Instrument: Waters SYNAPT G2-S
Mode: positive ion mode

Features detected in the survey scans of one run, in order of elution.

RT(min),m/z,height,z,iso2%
8.90,659.504,3.7e2,-,-
8.90,637.473,3.6e2,-,-
8.90,457.272,3.5e2,-,-
8.92,397.379,1.6e3,1,-
8.92,730.564,1.2e3,-,-
8.92,644.450,6.7e2,-,-
8.92,489.209,6.2e2,-,-
8.92,615.490,5.2e2,-,-
8.94,340.394,1.0e3,-,-
8.94,327.230,7.9e2,-,-
8.94,326.305,4.7e2,-,-
8.94,511.395,4.6e2,-,-
8.94,812.574,4.2e2,-,-
8.94,682.503,4.1e2,-,-
8.95,790.587,1.0e3,-,-
8.95,724.520,9.9e2,1,-
8.95,680.494,9.6e2,1,-
8.95,768.541,5.4e2,-,-
8.95,638.389,3.9e2,1,-
8.95,769.555,3.6e2,-,-
8.95,815.583,3.5e2,-,-
8.97,311.256,5.4e3,1,-
8.97,746.562,1.6e3,1,13
8.97,636.468,6.5e2,-,-
8.97,313.182,4.3e2,-,-
8.97,597.399,4.0e2,-,-
8.97,506.321,3.8e2,-,-
8.97,592.442,3.6e2,-,-
8.99,702.534,1.7e3,1,-
8.99,517.335,4.4e2,-,-
8.99,619.443,3.8e2,-,-
9.00,658.510,2.5e3,-,-
9.00,427.246,1.3e3,-,-
9.00,443.221,7.8e2,-,-
9.00,909.709,6.7e2,1,-
9.00,489.290,6.3e2,-,-
9.00,814.564,4.0e2,-,-
9.02,570.458,5.2e3,1,-
9.02,256.264,3.7e3,-,-
9.02,614.484,3.3e3,1,12
9.02,794.595,1.2e3,-,-
9.02,411.396,8.1e2,-,-
9.02,578.435,4.9e2,-,-
9.02,453.261,4.0e2,-,-
9.02,354.285,3.7e2,-,-
9.04,482.405,7.5e3,-,-
9.04,526.431,7.0e3,1,-
9.04,465.378,2.8e3,1,-
9.04,337.235,2.8e3,-,-
9.04,509.403,6.5e2,1,-
9.04,437.288,6.2e2,-,-
9.04,908.691,5.2e2,-,-
9.04,732.522,4.9e2,-,-
9.04,503.333,4.5e2,-,-
9.04,335.167,3.6e2,-,-
9.04,591.217,3.6e2,1,-
9.06,421.353,7.5e3,1,-
9.06,438.379,4.5e3,1,-
9.06,896.466,2.5e3,-,-
9.06,333.301,2.1e3,-,-
9.06,355.284,2.0e3,1,-
9.06,151.097,1.4e3,-,-
9.06,195.122,1.2e3,-,-
9.06,171.139,1.2e3,-,-
9.06,133.087,9.4e2,-,-
9.06,371.256,8.5e2,-,-
9.06,443.335,7.9e2,-,-
9.06,441.262,6.0e2,-,-
9.06,415.281,5.1e2,-,-
9.06,506.315,4.5e2,-,-
9.06,598.453,3.6e2,-,-
9.07,489.210,9.6e2,-,-
9.07,865.688,5.0e2,-,-
9.07,550.340,4.0e2,-,-
9.07,882.690,3.7e2,1,-
9.09,788.609,1.2e3,1,-
9.09,282.280,1.1e3,-,-
9.09,327.100,9.4e2,-,-
9.11,814.576,1.4e3,-,-
9.11,311.127,1.1e3,1,-
9.11,458.473,9.3e2,-,-
9.11,516.426,7.6e2,-,-
9.11,377.171,6.6e2,-,-
9.11,544.456,6.3e2,-,-
9.11,512.380,5.7e2,-,-
9.11,830.543,5.6e2,-,-
9.11,343.075,5.2e2,-,-
9.11,484.255,4.9e2,-,-
9.11,236.168,4.1e2,-,-
9.11,251.047,3.8e2,-,-
9.12,279.093,1.6e3,-,-
9.12,818.606,1.4e3,1,-
9.12,376.318,1.2e3,-,-
9.12,908.702,1.1e3,1,-
9.12,838.660,9.3e2,1,21
9.12,395.206,7.6e2,1,-
9.12,495.352,7.0e2,-,-
9.12,830.549,6.3e2,-,-
9.12,325.212,5.5e2,-,-
9.12,594.368,4.3e2,-,-
9.14,457.292,3.8e2,-,-
9.14,607.465,3.4e2,-,-
9.17,521.382,1.1e3,-,-
9.17,441.298,1.1e3,-,-
9.17,952.734,5.6e2,-,-
9.17,723.625,4.4e2,-,-
9.17,494.351,3.4e2,-,-
9.17,217.106,3.4e2,-,-
9.19,325.272,2.8e3,-,-
9.19,865.681,8.9e2,-,-
9.19,744.541,7.8e2,-,-
9.19,171.150,6.2e2,-,-
9.19,795.640,4.2e2,-,-
9.19,469.330,4.1e2,-,-
9.19,517.338,3.5e2,-,-
9.19,350.257,3.5e2,-,-
9.19,795.600,3.4e2,-,-
9.20,832.599,8.2e2,1,-
9.20,848.634,8.1e2,-,-
9.20,820.643,7.9e2,-,-
9.20,575.104,6.0e2,-,-
9.20,826.619,4.0e2,-,-
9.20,393.297,3.9e2,-,-
9.22,744.549,2.1e3,1,18
9.22,688.484,1.3e3,-,-
9.22,804.598,6.9e2,-,-
9.22,350.254,3.9e2,-,-
9.22,215.126,3.4e2,-,-
9.24,716.553,2.9e3,1,-
9.24,700.521,2.4e3,1,-
9.24,656.494,2.2e3,1,-
9.24,760.578,1.7e3,1,-
9.24,381.277,1.2e3,-,-
9.24,788.572,1.2e3,-,-
9.24,401.238,9.3e2,-,-
9.24,846.652,9.3e2,1,-
9.24,397.250,4.8e2,-,-
9.24,838.669,4.5e2,-,-
9.24,551.350,4.3e2,-,-
9.24,150.113,4.1e2,-,-
9.24,441.319,4.0e2,-,-
9.24,544.462,3.5e2,-,-
9.26,672.526,4.5e3,1,-
9.26,656.496,2.9e3,1,-
9.26,612.469,1.9e3,-,-
9.26,864.677,1.9e3,1,22
9.26,902.642,1.3e3,1,-
9.26,283.264,9.8e2,-,-
9.26,529.371,7.7e2,-,-
9.26,445.266,7.3e2,-,-
9.26,601.430,5.9e2,-,-
9.26,946.669,5.0e2,-,-
9.26,485.349,4.8e2,-,-
9.26,522.382,4.5e2,-,-
9.26,335.169,3.5e2,-,-
9.26,687.472,3.4e2,-,-
9.27,628.500,5.5e3,1,-
9.27,814.587,4.5e3,1,14
9.27,858.614,2.3e3,1,16
9.27,425.411,1.7e3,1,-
9.27,573.397,1.3e3,1,-
9.27,568.443,1.2e3,-,-
9.27,859.616,1.0e3,1,-
9.27,657.496,1.0e3,-,-
9.27,551.419,9.7e2,1,-
9.27,589.374,8.2e2,-,-
9.27,266.173,7.1e2,-,-
9.27,791.491,5.6e2,-,-
9.27,677.424,5.4e2,-,-
9.27,595.442,5.3e2,-,-
9.27,617.427,5.2e2,-,-
9.27,550.346,5.0e2,-,-
9.27,355.287,4.5e2,-,-
9.27,173.132,4.4e2,-,-
9.27,645.451,3.4e2,-,-
9.29,368.426,6.3e3,1,-
9.29,770.563,5.9e3,1,12
9.29,584.474,5.3e3,1,-
9.29,540.448,5.2e3,-,-
9.29,250.178,9.8e2,-,-
9.29,633.398,4.9e2,-,-
9.29,709.513,4.6e2,-,-
9.29,835.519,4.3e2,-,-
9.29,589.365,4.1e2,-,-
9.29,753.534,4.0e2,-,-
9.31,496.421,6.4e3,1,-
9.31,309.279,2.5e3,1,-
9.31,479.396,2.3e3,-,-
9.31,747.466,1.2e3,1,-
9.31,511.361,1.1e3,1,-
9.31,665.482,1.1e3,-,-
9.31,124.087,6.1e2,-,-
9.31,355.153,5.4e2,-,-
9.31,177.113,5.3e2,-,-
9.31,636.476,4.6e2,-,-
9.31,738.578,4.6e2,-,-
9.31,280.096,3.4e2,-,-
9.32,638.485,6.7e3,1,10
9.32,435.368,4.2e3,-,-
9.32,452.395,3.3e3,-,-
9.32,555.387,3.3e3,1,-
9.32,594.458,3.0e3,1,-
9.32,599.413,2.8e3,-,-
9.32,577.432,2.6e3,1,12
9.32,325.272,2.5e3,-,-
9.32,369.298,2.5e3,-,-
9.32,615.388,2.3e3,1,16
9.32,151.097,2.0e3,-,-
9.32,621.457,1.8e3,1,-
9.32,571.362,1.5e3,1,-
9.32,703.439,1.5e3,1,19
9.32,385.271,1.2e3,-,-
9.32,533.407,1.2e3,-,-
9.32,687.464,9.3e2,-,-
9.32,794.634,7.5e2,-,-
9.32,550.432,7.1e2,-,-
9.32,195.123,6.8e2,-,-
9.32,371.128,6.6e2,-,-
9.32,731.491,6.2e2,-,-
9.32,512.373,5.4e2,-,-
9.32,732.500,5.1e2,-,-
9.32,594.372,4.6e2,-,-
9.32,522.597,4.4e2,-,-
9.32,387.100,3.6e2,-,-
9.32,517.332,3.6e2,-,-
9.34,659.412,2.4e3,1,13
9.34,643.440,2.2e3,-,-
9.34,473.307,9.2e2,1,-
9.34,392.314,5.1e2,-,-
9.36,645.461,7.7e2,-,-
9.36,771.572,5.8e2,-,-
9.36,507.324,3.4e2,-,-
9.38,517.336,6.2e2,-,-
9.39,505.189,4.0e2,-,-
9.39,469.355,3.6e2,-,-
9.41,758.568,1.0e3,-,-
9.41,904.694,9.7e2,1,28
9.41,439.425,6.7e2,-,-
9.41,556.401,6.1e2,-,-
9.44,544.456,1.7e3,1,-
9.44,820.651,1.7e3,1,29
9.44,355.285,1.6e3,-,-
9.44,327.255,1.6e3,-,-
9.44,516.424,1.2e3,-,-
9.44,297.240,1.0e3,-,-
9.44,565.383,9.5e2,-,-
9.44,824.773,8.4e2,1,-
9.44,383.315,7.8e2,-,-
9.44,415.152,7.3e2,-,-
9.44,822.751,7.1e2,-,-
9.44,796.737,6.8e2,-,-
9.44,399.178,6.4e2,-,-
9.44,509.323,6.1e2,1,-
9.44,768.705,5.7e2,-,-
9.44,850.788,5.7e2,-,-
9.44,843.683,5.6e2,-,-
9.44,829.722,5.5e2,-,-
9.44,830.541,5.2e2,-,-
9.44,313.274,5.2e2,-,-
9.44,670.560,5.1e2,-,-
9.44,240.232,4.9e2,-,-
9.44,815.653,4.9e2,-,-
9.44,818.359,4.7e2,-,-
9.44,845.693,4.7e2,-,-
9.44,551.503,4.4e2,-,-
9.44,814.600,4.2e2,-,-
9.44,841.577,3.9e2,-,-
9.44,782.727,3.9e2,-,-
9.44,855.740,3.7e2,-,-
9.44,881.756,3.6e2,-,-
9.44,760.608,3.6e2,-,-
9.44,794.724,3.6e2,-,-
9.44,870.651,3.5e2,-,-
9.44,133.064,3.5e2,-,-
9.44,691.493,3.5e2,-,-
9.44,799.679,3.4e2,-,-
9.46,549.412,1.3e3,1,-
9.46,465.319,6.6e2,-,-
9.46,801.692,4.4e2,-,-
9.46,777.618,4.0e2,-,-
9.46,787.677,3.7e2,-,-
9.47,443.205,8.7e2,-,-
9.47,566.388,6.3e2,-,-
9.47,357.212,5.9e2,-,-
9.47,665.491,4.3e2,-,-
9.47,776.539,4.2e2,-,-
9.47,703.551,4.2e2,-,-
9.47,823.317,4.2e2,-,-
9.47,733.541,3.9e2,-,-
9.47,759.566,3.6e2,-,-
9.49,283.263,1.5e3,-,-
9.49,503.205,1.3e3,-,-
9.49,818.618,1.1e3,-,-
9.49,459.179,1.0e3,-,-
9.49,523.360,8.9e2,-,-
9.49,357.241,8.9e2,-,-
9.49,483.367,5.1e2,-,-
9.49,583.406,4.3e2,-,-
9.49,481.296,4.0e2,-,-
9.49,689.480,3.7e2,-,-
9.49,663.455,3.7e2,-,-
9.51,319.284,1.3e3,1,-
9.51,774.598,6.9e2,1,-
9.51,357.148,6.9e2,-,-
9.51,373.122,5.8e2,-,-
9.51,768.545,5.8e2,-,-
9.51,688.523,4.9e2,-,-
9.51,724.518,4.6e2,-,-
9.51,797.552,4.2e2,-,-
9.51,522.386,4.1e2,-,-
9.51,443.206,3.9e2,-,-
9.52,730.567,1.4e3,1,-
9.52,686.538,1.4e3,-,-
9.52,644.493,9.6e2,1,-
9.52,481.291,4.0e2,-,-
9.52,680.495,4.0e2,-,-
9.52,747.561,4.0e2,-,-
9.52,579.331,3.5e2,-,-
9.54,363.310,2.0e3,1,-
9.54,600.468,1.0e3,1,-
9.54,533.346,6.2e2,-,-
9.54,495.355,5.5e2,-,-
9.54,380.337,5.2e2,-,-
9.54,547.224,4.3e2,-,-
9.56,512.416,4.8e3,1,-
9.56,468.390,3.3e3,1,-
9.56,598.489,2.7e3,-,-
9.56,556.442,2.6e3,1,-
9.56,642.516,2.0e3,1,-
9.56,407.337,1.7e3,1,-
9.56,424.364,1.4e3,1,-
9.56,451.363,8.4e2,1,-
9.56,547.233,7.2e2,-,-
9.56,445.224,7.0e2,-,-
9.56,489.318,6.5e2,-,-
9.56,591.257,5.9e2,-,-
9.56,473.344,5.7e2,-,-
9.56,531.256,5.2e2,-,-
9.56,689.526,5.1e2,1,-
9.56,461.196,4.6e2,-,-
9.56,575.285,4.2e2,-,-
9.56,385.293,4.1e2,-,-
9.56,717.566,3.8e2,-,-
9.58,554.463,2.9e3,-,-
9.58,733.518,1.3e3,-,-
9.58,483.180,8.7e2,-,-
9.58,557.444,8.5e2,-,-
9.58,339.159,8.1e2,-,-
9.58,467.203,6.6e2,-,-
9.58,445.292,6.6e2,-,-
9.58,371.104,5.2e2,-,-
9.58,429.318,4.9e2,-,-
9.58,489.206,4.6e2,-,-
9.58,395.170,3.9e2,-,-
9.58,509.327,3.9e2,-,-
9.58,751.608,3.6e2,-,-
9.59,510.437,2.7e3,-,-
9.59,689.490,2.5e3,1,-
9.59,449.384,1.5e3,-,-
9.59,962.732,9.9e2,1,-
9.59,355.132,6.0e2,-,-
9.61,667.478,3.7e3,2,-
9.61,405.358,3.3e3,-,-
9.63,645.465,5.6e3,-,-
9.63,820.652,1.3e3,1,-
9.63,750.608,5.9e2,-,-
9.63,826.633,3.6e2,1,-
9.64,623.452,5.4e3,-,-
9.64,577.440,4.9e2,-,-
9.64,798.555,3.9e2,-,-
9.66,601.439,6.8e3,1,-
9.66,782.598,5.8e2,-,-
9.66,493.344,3.8e2,-,-
9.68,579.426,6.9e3,2,-
9.68,557.413,6.2e3,2,-
9.68,392.314,6.5e2,-,-
9.68,301.075,5.2e2,-,-
9.71,776.624,1.4e3,1,-
9.71,423.322,8.3e2,-,-
9.71,325.213,6.0e2,-,-
9.71,732.596,5.2e2,-,-
9.71,747.552,4.9e2,-,-
9.71,908.706,4.9e2,-,-
9.71,469.330,4.6e2,-,-
9.71,772.574,4.5e2,-,-
9.71,737.551,3.8e2,-,-
9.71,706.507,3.7e2,-,-
9.71,485.302,3.5e2,-,-
9.72,513.386,5.7e3,-,-
9.72,533.315,5.0e2,-,-
9.72,845.706,4.0e2,-,-
9.72,435.200,3.4e2,-,-
9.74,491.373,3.3e3,-,-
9.74,482.860,2.3e3,2,-
9.74,387.136,5.7e2,-,-
9.74,556.412,4.9e2,-,-
9.74,371.160,4.8e2,-,-
9.74,871.713,4.5e2,-,-
9.74,640.495,4.4e2,-,-
9.76,920.688,3.1e3,-,-
